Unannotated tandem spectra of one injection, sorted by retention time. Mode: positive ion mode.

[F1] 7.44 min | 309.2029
292.3611 / 8, 291.3198 / 100, 277.3067 / 38, 273.2746 / 15, 271.9347 / 4, 267.2897 / 4
263.2767 / 25, 255.3225 / 3, 250.3074 / 4, 249.2839 / 7, 245.3026 / 6, 221.1688 / 3
207.2530 / 8, 181.0731 / 4, 179.2142 / 3, 163.1773 / 5, 159.1964 / 4, 149.1970 / 3
137.1680 / 4, 121.1256 / 4

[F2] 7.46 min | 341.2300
323.3200 / 42, 309.3001 / 100, 305.3239 / 15, 295.3285 / 8, 281.2999 / 3, 277.2849 / 11
253.2985 / 8, 239.2813 / 3

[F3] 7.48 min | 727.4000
718.4005 / 9, 711.3289 / 8, 710.6147 / 19, 709.5415 / 41, 695.6144 / 23, 694.7308 / 8
692.6554 / 12, 691.5188 / 12, 689.4738 / 7, 687.0846 / 7, 682.5673 / 6, 669.4387 / 14
664.5371 / 5, 651.5876 / 5, 639.6040 / 6, 629.7277 / 10, 628.7015 / 15, 599.3614 / 6
596.6901 / 6, 543.7591 / 6, 526.7638 / 6, 509.6844 / 6, 427.2702 / 6, 409.4049 / 5
341.3672 / 100, 340.7357 / 15, 309.3729 / 49, 277.3181 / 19

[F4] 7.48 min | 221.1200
221.1165 / 73, 203.1784 / 5, 203.1424 / 4, 203.1061 / 19, 193.0854 / 100, 179.0698 / 10
177.0904 / 10, 175.1113 / 7, 175.0751 / 5, 165.0905 / 7, 165.0541 / 13, 163.1112 / 4
151.0750 / 5, 149.0956 / 13, 149.0593 / 8, 147.0799 / 5, 147.0436 / 5, 137.0819 / 3
137.0592 / 4, 135.0800 / 5, 131.0487 / 5, 121.0644 / 26, 118.9833 / 4, 107.0489 / 4
105.0697 / 5

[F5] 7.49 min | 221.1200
203.9690 / 5, 203.1972 / 100, 193.1911 / 45, 179.1510 / 14, 177.1951 / 9, 175.1723 / 12
165.1348 / 15, 163.1987 / 18, 161.1888 / 12, 151.1102 / 7, 149.1062 / 20, 147.1808 / 4
133.1126 / 4, 109.1248 / 3

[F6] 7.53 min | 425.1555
407.4267 / 81, 406.4783 / 24, 395.4780 / 20, 393.4554 / 32, 389.4783 / 12, 380.4360 / 54
379.4609 / 21, 378.4397 / 6, 365.3552 / 17, 351.3228 / 13, 349.3661 / 6, 340.3732 / 6
337.3813 / 11, 326.3698 / 10, 324.2736 / 32, 323.3417 / 87, 322.3192 / 37, 305.3703 / 16
293.3653 / 8, 289.2763 / 100, 280.3387 / 8, 267.3200 / 10, 256.2925 / 52, 251.2879 / 7
239.3033 / 7, 229.1409 / 18, 195.0931 / 6, 185.2137 / 7

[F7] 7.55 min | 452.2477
435.3907 / 23, 434.3870 / 23, 433.4485 / 5, 420.4428 / 10, 407.4256 / 34, 406.4106 / 13
394.4149 / 4, 389.3878 / 100, 388.3761 / 47, 381.4469 / 3, 376.4607 / 4, 341.2712 / 3
123.1171 / 4, 113.1385 / 7, 97.0969 / 4

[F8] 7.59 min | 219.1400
201.2343 / 100, 191.2328 / 20, 177.1813 / 24, 175.2198 / 13, 173.1863 / 7, 163.1621 / 18
161.1906 / 14, 159.2024 / 16, 149.1545 / 18, 107.0959 / 8

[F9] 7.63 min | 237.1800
237.1837 / 85, 219.1736 / 22, 219.1372 / 7, 209.0803 / 3, 201.1630 / 4, 195.0356 / 100
179.1427 / 9, 177.1633 / 12, 177.1270 / 6, 175.1476 / 4, 161.1320 / 5, 151.1113 / 6
149.0593 / 5, 137.0955 / 4, 134.9781 / 9, 121.1009 / 4, 119.0488 / 4, 116.9677 / 56
109.1010 / 5, 105.0333 / 4

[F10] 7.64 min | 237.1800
195.8270 / 6, 195.1049 / 100, 193.2410 / 3, 191.2234 / 15, 180.1635 / 4, 179.1996 / 28
178.0817 / 3, 177.2052 / 36, 169.2018 / 3, 167.1436 / 7, 159.2007 / 4, 151.1644 / 4
149.1719 / 8, 135.1202 / 4, 123.1573 / 10, 115.1275 / 5, 107.1454 / 3

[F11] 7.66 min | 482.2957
419.2277 / 10, 391.2451 / 100, 389.2633 / 4, 353.1798 / 4, 336.1780 / 24, 335.1703 / 21
308.1960 / 4, 307.1880 / 53, 306.1798 / 7, 291.1938 / 9, 289.1776 / 69, 279.1080 / 17
251.1126 / 6, 235.1179 / 10, 140.1428 / 3, 100.1118 / 3

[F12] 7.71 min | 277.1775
277.1747 / 100, 259.1318 / 2, 245.1503 / 39, 233.1503 / 2, 231.1377 / 1, 221.0800 / 2
175.0750 / 1, 149.0594 / 6, 149.0230 / 20

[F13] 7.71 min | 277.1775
259.9557 / 5, 259.2210 / 55, 249.2408 / 6, 247.2470 / 4, 245.2823 / 100, 235.2518 / 5
233.0988 / 3, 231.2373 / 9, 223.1768 / 4, 221.1755 / 8, 205.1561 / 23, 203.1335 / 36
149.0664 / 33, 123.1087 / 5

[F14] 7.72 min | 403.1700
393.4412 / 3, 386.3793 / 38, 385.3804 / 100, 371.2931 / 12, 370.3855 / 7, 367.4331 / 13
360.4074 / 6, 358.4032 / 26, 347.3187 / 7, 346.3050 / 3, 345.3868 / 8, 343.2899 / 11
340.4039 / 10, 329.1566 / 5, 326.3569 / 5, 317.3493 / 4, 301.2606 / 5, 283.2511 / 74
281.3120 / 4, 265.3026 / 9, 263.3052 / 4, 255.2595 / 3, 233.2954 / 6, 204.2470 / 3
199.2436 / 4, 197.2049 / 6, 123.1660 / 4, 121.1194 / 4

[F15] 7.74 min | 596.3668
587.8389 / 28, 580.5548 / 13, 579.6270 / 29, 578.6008 / 100, 577.6990 / 20, 564.5374 / 49
561.5771 / 44, 552.4953 / 13, 551.5237 / 21, 543.6355 / 12, 538.5209 / 60, 537.6335 / 15
533.4724 / 21, 532.5193 / 15, 520.1697 / 30, 515.5258 / 20, 511.2646 / 28, 509.4947 / 11
477.3768 / 17, 466.5708 / 14, 462.5096 / 15, 450.4793 / 18, 437.4287 / 12, 409.3891 / 17
352.3122 / 12, 218.2607 / 12, 139.0245 / 13, 138.1265 / 42

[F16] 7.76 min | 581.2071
563.5671 / 26, 562.5834 / 8, 549.5564 / 10, 548.6465 / 3, 545.4277 / 6, 523.5221 / 11
521.5958 / 7, 505.4100 / 4, 504.5692 / 4, 195.1944 / 100

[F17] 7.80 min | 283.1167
265.2443 / 100, 227.1257 / 13, 211.1482 / 19, 147.0914 / 5, 137.1243 / 4, 129.0460 / 7
119.0935 / 41, 111.0761 / 3

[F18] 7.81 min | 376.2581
313.2643 / 4, 302.9539 / 6, 302.3369 / 50, 294.0006 / 13, 293.3494 / 100

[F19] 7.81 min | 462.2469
453.9293 / 75, 445.2839 / 29, 444.4229 / 16, 430.3522 / 4, 427.4435 / 5, 418.4196 / 4
417.4288 / 8, 399.4526 / 9, 388.4517 / 7, 387.2927 / 100, 374.4615 / 4, 369.4343 / 5
281.3353 / 4, 267.2490 / 3

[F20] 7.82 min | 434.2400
389.3740 / 81, 388.3891 / 100, 387.4037 / 15, 376.4288 / 3, 371.3635 / 3, 370.3669 / 3
282.2976 / 3, 105.1405 / 3

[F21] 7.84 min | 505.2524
488.4699 / 45, 487.4890 / 70, 473.4786 / 28, 471.4510 / 7, 470.3611 / 53, 469.2343 / 7
460.4890 / 35, 459.5510 / 20, 447.4570 / 56, 446.4612 / 10, 445.3268 / 59, 442.3295 / 30
433.4738 / 19, 429.4310 / 31, 417.4101 / 7, 411.3099 / 100, 406.4983 / 15, 393.4377 / 22
389.4489 / 7, 388.3659 / 7, 385.2594 / 14, 377.3692 / 15, 376.3901 / 56, 365.3678 / 7
350.3991 / 8, 289.3156 / 8, 251.2700 / 7, 130.1307 / 75

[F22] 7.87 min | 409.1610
392.3328 / 8, 391.4723 / 62, 390.4210 / 35, 376.7260 / 6, 373.4547 / 9, 365.6606 / 5
364.3691 / 100, 363.3532 / 12, 351.1321 / 10, 310.2194 / 7, 308.3840 / 38, 307.3007 / 9
306.3499 / 9, 297.3462 / 3, 267.3033 / 4, 235.2212 / 6, 123.1539 / 7

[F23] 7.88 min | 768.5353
751.6891 / 100, 750.7394 / 86, 738.6566 / 30, 736.5762 / 47, 735.6461 / 67, 733.5288 / 39
732.5927 / 48, 725.5483 / 32, 708.3645 / 27, 706.0420 / 26, 691.6588 / 23, 687.5509 / 30
674.4296 / 27, 650.5544 / 23, 633.4337 / 25, 629.7639 / 30, 627.8810 / 37, 626.6926 / 29
580.6316 / 27, 578.4878 / 74, 536.3170 / 31, 501.5082 / 30, 486.4273 / 27, 484.4802 / 24
442.1899 / 25, 436.3066 / 23, 393.4175 / 22, 336.7159 / 25

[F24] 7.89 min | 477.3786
459.4930 / 6, 441.4251 / 3, 419.4360 / 4, 378.4273 / 17, 377.4414 / 67, 376.4577 / 100
365.4302 / 5

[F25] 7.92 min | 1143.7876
1125.9484 / 100, 1067.6630 / 19, 1056.9755 / 13, 1050.4861 / 16, 948.4132 / 8, 942.0503 / 42
918.2411 / 29, 912.5009 / 17, 901.8535 / 11, 885.3455 / 32, 837.4073 / 7, 815.7551 / 14
805.2527 / 25, 775.7711 / 38, 750.4514 / 17, 746.4966 / 32, 735.6410 / 7, 733.5365 / 7
662.0457 / 9, 593.9681 / 15, 526.8701 / 8, 518.5295 / 9, 504.6174 / 34, 452.4321 / 15
450.1090 / 14, 441.7193 / 8, 415.4907 / 8, 387.9504 / 11

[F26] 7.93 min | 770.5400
753.5853 / 61, 752.7289 / 100, 739.6788 / 25, 738.4525 / 60, 735.5630 / 32, 724.3384 / 22
720.7968 / 17, 718.3784 / 21, 710.6150 / 37, 707.6438 / 18, 696.7070 / 32, 694.8076 / 32
685.3801 / 45, 672.7462 / 40, 663.3695 / 18, 662.5240 / 33, 656.3417 / 47, 640.6078 / 24
591.6382 / 21, 586.2833 / 21, 583.5247 / 18, 570.4410 / 87, 498.5430 / 21, 478.0659 / 36
395.4724 / 45, 348.8763 / 26, 347.4252 / 17, 346.2630 / 22

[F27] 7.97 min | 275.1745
258.1413 / 4, 257.2235 / 40, 239.3028 / 3, 233.2375 / 10, 231.2533 / 4, 229.1901 / 5
220.0616 / 6, 219.2132 / 100

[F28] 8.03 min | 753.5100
378.4167 / 57, 377.4128 / 100, 376.4099 / 58

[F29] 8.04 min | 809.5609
791.7770 / 40, 778.5187 / 10, 777.6305 / 12, 776.0948 / 21, 766.6536 / 10, 765.4720 / 14
751.7676 / 14, 751.0675 / 17, 749.7576 / 23, 747.3307 / 31, 742.8068 / 12, 735.6860 / 13
711.8864 / 9, 691.5204 / 17, 683.7876 / 12, 681.4744 / 21, 651.6471 / 11, 624.7662 / 19
622.8637 / 9, 567.6754 / 10, 509.8489 / 10, 507.5402 / 16, 434.3724 / 100, 433.5191 / 30
432.4767 / 19, 416.4418 / 32, 376.4572 / 21, 329.0497 / 12

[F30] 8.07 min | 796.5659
779.9789 / 30, 778.3846 / 26, 770.4415 / 31, 767.3596 / 62, 766.5232 / 41, 765.6075 / 92
761.6783 / 49, 757.6234 / 53, 732.8801 / 26, 717.6075 / 29, 699.6104 / 43, 683.2042 / 28
665.4897 / 25, 637.7874 / 32, 627.7595 / 45, 606.5549 / 34, 593.5676 / 72, 577.6157 / 47
561.4568 / 39, 555.4155 / 32, 541.3179 / 65, 531.5353 / 57, 485.3654 / 34, 465.3138 / 40
422.5062 / 100, 381.3376 / 28, 355.6654 / 30, 333.2625 / 34

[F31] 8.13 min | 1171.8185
1156.8193 / 9, 1155.0400 / 21, 1153.8948 / 100, 1139.8077 / 16, 1128.6313 / 45, 1127.2675 / 29
1119.4431 / 11, 1112.2369 / 13, 1078.1697 / 12, 1022.8253 / 45, 1001.8910 / 19, 987.8840 / 12
968.0537 / 36, 876.6548 / 40, 872.8075 / 10, 855.6221 / 23, 837.5497 / 13, 822.4896 / 8
759.8440 / 11, 705.6157 / 22, 687.5820 / 12, 644.5872 / 28, 639.5236 / 18, 622.0735 / 43
605.0885 / 9, 602.3241 / 9, 439.2481 / 13, 356.9234 / 12

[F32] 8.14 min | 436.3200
419.3315 / 30, 378.3952 / 13, 377.4156 / 100, 376.4008 / 20, 295.2778 / 3

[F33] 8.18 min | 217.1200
200.0853 / 22, 199.1952 / 100, 198.2171 / 5, 189.2158 / 39, 176.1203 / 15, 172.1416 / 17
161.1622 / 19, 158.0653 / 8, 157.0889 / 56, 156.1850 / 25, 155.1342 / 8, 146.1008 / 3
143.1680 / 11, 135.1768 / 8, 126.1631 / 8, 125.0200 / 4, 117.1115 / 5, 115.0175 / 8
111.1526 / 4, 107.1337 / 5, 74.0500 / 8, 72.0462 / 3

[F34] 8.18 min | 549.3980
376.2585 / 10, 174.1484 / 62, 156.1379 / 100, 98.0962 / 8

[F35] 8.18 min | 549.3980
531.6252 / 100, 530.7849 / 4, 376.4484 / 50, 174.2558 / 20, 156.2302 / 11

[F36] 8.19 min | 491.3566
433.5057 / 11, 377.0555 / 8, 376.4047 / 100

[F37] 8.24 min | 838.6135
829.7003 / 17, 821.8134 / 14, 820.8470 / 41, 807.5446 / 17, 803.3230 / 34, 795.2256 / 31
779.7251 / 27, 778.5250 / 18, 775.6436 / 22, 758.4838 / 13, 751.7952 / 100, 740.8867 / 57
738.3632 / 17, 732.5986 / 14, 717.5212 / 20, 700.8085 / 14, 671.7750 / 36, 653.7802 / 89
651.7368 / 15, 631.7697 / 73, 630.7449 / 14, 610.8647 / 14, 511.6731 / 16, 480.4590 / 14
463.4897 / 19, 462.2542 / 17, 426.2645 / 14, 208.0169 / 66

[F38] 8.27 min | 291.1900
275.2912 / 6, 274.2741 / 34, 273.3015 / 100, 272.3192 / 4, 249.3160 / 8, 233.2745 / 14
232.0271 / 4, 231.2221 / 12, 209.2134 / 50, 207.2627 / 5, 201.2118 / 4, 189.1745 / 8
179.2179 / 7, 169.2093 / 11, 163.2133 / 12, 153.1271 / 4, 149.1298 / 18, 123.1292 / 6

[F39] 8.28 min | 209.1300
192.0048 / 7, 191.1785 / 100, 181.2306 / 15, 167.0410 / 6, 153.2021 / 10, 152.1978 / 3
151.1500 / 8, 149.1580 / 16, 139.1507 / 8, 135.1350 / 8, 127.0078 / 3, 126.1111 / 56
109.1185 / 6

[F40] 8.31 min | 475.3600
475.3622 / 18, 376.2587 / 100, 100.1119 / 69

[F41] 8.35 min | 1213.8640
1196.2476 / 54, 1182.0645 / 100, 1155.9927 / 72, 1149.6606 / 21, 1142.4984 / 49, 1127.2522 / 27
1100.2375 / 33, 1092.3304 / 53, 1068.0767 / 34, 1058.4387 / 36, 1030.1802 / 18, 1022.7595 / 16
1003.5490 / 13, 975.9775 / 15, 946.0602 / 11, 935.0912 / 48, 930.9017 / 28, 875.9490 / 11
840.9739 / 13, 819.8114 / 11, 814.1057 / 12, 812.5597 / 18, 749.5564 / 9, 733.0599 / 10
591.5512 / 10, 580.5296 / 12, 443.4443 / 23, 329.1337 / 18

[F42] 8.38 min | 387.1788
369.3704 / 7, 281.8281 / 4, 281.2164 / 47, 265.2603 / 9, 263.2258 / 18, 245.2534 / 4
233.2100 / 6, 145.1059 / 6, 127.0749 / 16, 119.1590 / 7, 105.1136 / 100, 97.1222 / 3

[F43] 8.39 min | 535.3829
376.2584 / 14, 160.1327 / 67, 142.1222 / 100

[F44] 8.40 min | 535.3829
518.1407 / 6, 517.4908 / 100, 377.0083 / 5, 376.3448 / 71, 160.1400 / 11, 142.1555 / 7

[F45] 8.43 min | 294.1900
277.2540 / 4, 220.2260 / 5, 209.2489 / 100

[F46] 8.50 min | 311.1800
294.3542 / 12, 275.3239 / 6, 255.2652 / 8, 253.2736 / 3, 238.2756 / 4, 237.2171 / 27
227.2756 / 3, 211.2394 / 3, 209.2268 / 4, 195.9017 / 8, 195.2036 / 100, 193.2353 / 9
175.2037 / 6, 157.0730 / 6

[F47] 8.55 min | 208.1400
191.1903 / 31, 177.2195 / 29, 165.1945 / 46, 148.1258 / 23, 147.1769 / 17, 138.1375 / 14
125.9338 / 31, 125.0174 / 100, 122.1524 / 16, 98.0727 / 15

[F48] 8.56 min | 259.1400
217.1795 / 100, 216.0089 / 4, 215.1963 / 6, 203.1977 / 91, 199.0725 / 5, 185.1523 / 11
149.0401 / 6, 137.1274 / 4

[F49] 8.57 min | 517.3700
377.1452 / 10, 376.4215 / 100, 142.1772 / 11

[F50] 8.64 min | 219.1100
201.1429 / 60, 192.1811 / 76, 191.1579 / 100, 177.9593 / 6, 159.0579 / 10, 151.1845 / 3
135.1414 / 16, 123.0920 / 3, 119.1332 / 7

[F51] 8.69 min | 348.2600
348.2630 / 100, 330.2374 / 2, 330.1993 / 2, 310.2022 / 2, 306.1806 / 42, 292.2014 / 41
264.1330 / 4, 256.2625 / 3, 222.1225 / 1, 209.1255 / 2, 150.0631 / 2, 136.0614 / 22
91.0540 / 5

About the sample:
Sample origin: Homo sapiens
Mass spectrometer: LTQ Orbitrap Velos
Method: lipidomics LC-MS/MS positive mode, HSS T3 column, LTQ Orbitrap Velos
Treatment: icMERS-CoV infection
Time: 36 h
Material: primary human airway epithelial cells
Project: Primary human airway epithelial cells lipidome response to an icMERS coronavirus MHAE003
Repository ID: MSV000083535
